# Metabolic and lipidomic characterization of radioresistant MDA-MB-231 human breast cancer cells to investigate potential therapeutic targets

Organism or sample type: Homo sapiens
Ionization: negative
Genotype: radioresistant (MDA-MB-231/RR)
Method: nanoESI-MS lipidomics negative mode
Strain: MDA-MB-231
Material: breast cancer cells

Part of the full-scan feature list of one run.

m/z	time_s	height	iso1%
805.7	70	3.9e3	-
641.2	70	3.1e3	-
888.5	70	2.8e3	-
776.7	70	2.6e3	-
512.1	70	2.5e3	-
750.8	70	2.5e3	-
606.9	71	6.8e3	-
582.2	71	6.7e3	-
790.6	71	3.8e3	-
548.1	71	2.6e3	-
534.4	71	4.9e3	-
580.5	71	4.9e3	-
808.5	71	4.5e3	-
614.0	71	3.9e3	-
593.2	71	3.7e3	-
810.3	71	3.5e3	-
631.9	71	3.4e3	-
576.9	71	3.0e3	-
635.3	71	2.8e3	-
612.3	71	6.3e3	-
595.2	71	4.7e3	-
783.9	71	4.1e3	-
605.9	71	2.5e3	-
568.1	71	4.8e3	-
510.7	71	4.3e3	-
549.0	71	3.3e3	-
1042.4	71	2.9e3	-
1064.8	71	2.8e3	-
819.7	71	2.7e3	-
1067.1	71	2.5e3	-
567.6	71	4.2e3	-
590.8	71	3.2e3	-
605.1	71	2.6e3	-
510.3	71	2.5e3	-
748.6	71	6.0e3	-
887.6	71	5.4e3	-
790.4	71	5.0e3	-
576.1	71	4.4e3	-
863.7	71	3.8e3	-
776.6	71	3.1e3	-
577.1	71	2.9e3	-
789.4	71	6.0e3	-
538.7	71	5.7e3	-
551.5	71	2.7e3	-
886.6	71	5.8e3	-
718.5	71	5.3e3	-
758.1	71	5.0e3	-
633.0	71	4.5e3	-
540.2	71	4.0e3	-
819.4	71	3.9e3	-
507.2	71	2.5e3	-
599.0	71	2.4e3	-
1062.4	72	3.5e3	-
552.4	72	2.9e3	-
831.6	72	2.9e3	73
511.0	72	5.0e3	50
595.6	72	3.8e3	-
557.7	72	3.3e3	-
616.6	72	3.1e3	-
1085.8	72	2.5e3	-
693.6	72	3.1e3	-
643.1	72	2.5e3	-
568.1	72	5.6e3	-
759.0	72	3.8e3	-
592.6	72	3.3e3	-
777.6	72	3.0e3	55
832.2	72	2.6e3	-
637.1	72	2.5e3	-
838.5	72	2.4e3	-
861.6	72	3.2e3	-
719.6	72	3.1e3	73
761.7	72	5.0e3	-
613.9	72	4.2e3	-
719.6	72	4.1e3	55
836.5	72	3.9e3	-
533.2	72	3.3e3	-
761.3	72	6.3e3	-
591.1	72	3.9e3	-
617.8	72	3.8e3	-
631.1	72	3.7e3	-
579.3	72	3.2e3	-
553.1	72	2.4e3	-
616.0	72	5.6e3	54
592.2	72	4.6e3	-
588.5	72	4.2e3	-
835.1	72	2.9e3	-
766.5	72	2.5e3	-
590.1	73	5.1e3	-
567.3	73	4.1e3	-
1037.9	73	2.9e3	-
624.2	73	2.8e3	-
758.1	73	4.4e3	-
633.2	73	3.5e3	-
749.6	73	3.2e3	-
1065.4	73	2.7e3	-
636.9	73	2.4e3	-
612.6	73	4.6e3	-
806.7	73	4.0e3	-
600.3	73	3.6e3	-
615.0	73	3.5e3	-
549.0	73	3.4e3	-
834.7	73	2.6e3	-
1037.4	73	2.5e3	-
790.4	73	4.6e3	69
552.1	73	4.5e3	-
618.0	73	3.0e3	-
634.8	73	2.7e3	-
844.4	73	2.4e3	83
807.7	73	5.3e3	-
560.1	73	5.1e3	-
595.3	73	3.4e3	-
634.3	73	3.2e3	-
1040.1	73	2.7e3	-
557.7	73	3.8e3	-
791.5	73	2.8e3	-
861.6	73	2.7e3	75
578.0	73	6.0e3	-
551.0	73	3.7e3	-
790.1	73	3.6e3	-
790.0	73	3.4e3	-
1064.2	73	3.0e3	-
508.6	73	2.8e3	-
764.5	73	2.7e3	-
861.8	73	2.5e3	80
582.4	74	6.2e3	-
596.4	74	5.4e3	-
760.8	74	5.3e3	-
886.5	74	4.5e3	-
550.2	74	4.4e3	-
630.8	74	4.0e3	-
783.7	74	3.0e3	-
1061.8	74	2.5e3	99
592.1	74	5.0e3	-
864.6	74	2.8e3	65
636.1	74	2.8e3	-
832.7	74	2.6e3	-
637.4	74	2.5e3	-
789.2	74	6.3e3	-
509.1	74	5.4e3	-
558.2	74	5.0e3	-
615.7	74	4.3e3	-
630.2	74	3.5e3	-
1067.8	74	2.9e3	-
809.3	74	3.4e3	-
722.5	74	3.3e3	-
640.0	74	3.2e3	-
557.0	74	5.0e3	-
863.5	74	3.7e3	-
567.1	74	6.0e3	-
1067.6	74	3.0e3	90
1064.4	74	2.9e3	-
807.6	74	6.1e3	-
1040.3	74	4.5e3	55
746.6	74	3.4e3	-
831.4	74	2.6e3	-
818.4	75	4.7e3	-
632.2	75	3.9e3	-
722.6	75	3.5e3	-
581.9	75	3.2e3	-
1064.4	75	3.2e3	-
744.6	75	2.9e3	-
634.3	75	2.8e3	-
569.2	75	2.8e3	-
888.7	75	3.0e3	-
553.2	75	2.6e3	-
1060.4	75	2.6e3	-
612.4	75	5.0e3	-
721.5	75	3.6e3	-
599.9	75	3.5e3	-
510.0	75	3.4e3	-
508.4	75	2.8e3	-
808.2	75	5.1e3	-
1065.9	75	4.3e3	53
576.1	75	4.2e3	-
766.6	75	4.0e3	-
579.1	75	3.8e3	-
719.7	75	3.4e3	-
590.1	75	5.2e3	-
759.2	75	4.1e3	-
549.8	75	3.7e3	-
1040.8	75	3.4e3	-
638.1	75	3.3e3	-
834.5	75	3.2e3	-
749.6	75	2.8e3	-
773.7	75	2.7e3	-
601.0	75	2.6e3	-
759.4	75	5.2e3	-
631.4	75	3.8e3	-
595.7	75	2.7e3	-
634.1	75	2.7e3	-
622.1	75	2.4e3	-
789.3	75	6.5e3	-
613.0	75	5.9e3	-
595.8	75	3.9e3	-
580.6	75	3.4e3	-
591.4	75	3.3e3	-
549.5	75	3.1e3	-
1038.6	75	3.1e3	-
888.8	75	2.6e3	-
1088.6	75	2.6e3	-
